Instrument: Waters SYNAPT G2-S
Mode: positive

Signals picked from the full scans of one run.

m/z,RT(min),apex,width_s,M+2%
892.539,0.36,4.4e3,8,-
105.070,0.36,3.8e3,9,-
681.492,0.36,3.8e3,9,-
972.717,0.36,3.8e3,8,-
395.206,0.36,3.8e3,10,-
590.425,0.36,3.6e3,8,-
936.565,0.36,3.6e3,8,-
283.174,0.36,3.5e3,8,-
740.463,0.36,3.5e3,8,-
489.208,0.36,3.4e3,9,-
744.450,0.36,3.3e3,8,-
549.413,0.36,2.8e3,10,-
285.094,0.36,2.7e3,10,-
441.318,0.36,2.6e3,10,-
659.981,0.36,2.6e3,10,-
864.524,0.36,2.5e3,6,-
645.464,0.36,2.5e3,11,-
666.393,0.36,2.5e3,7,-
587.365,0.36,2.5e3,10,-
325.273,0.36,2.4e3,11,-
543.339,0.36,2.4e3,10,-
623.452,0.36,2.3e3,9,-
489.289,0.36,2.3e3,7,-
689.489,0.36,2.3e3,11,-
141.959,0.36,2.3e3,12,-
579.426,0.36,2.3e3,7,-
535.332,0.36,2.2e3,9,-
421.315,0.36,2.2e3,5,-
952.576,0.36,2.2e3,8,-
667.476,0.36,2.2e3,11,-
880.616,0.36,1.9e3,8,-
458.787,0.36,1.9e3,11,-
768.581,0.36,1.9e3,7,-
565.854,0.36,1.9e3,10,-
535.398,0.36,1.9e3,11,-
920.649,0.36,1.9e3,6,-
518.887,0.36,1.8e3,8,-
513.318,0.36,1.7e3,8,-
205.134,0.38,3.4e5,7,1
288.290,0.38,7.3e4,7,-
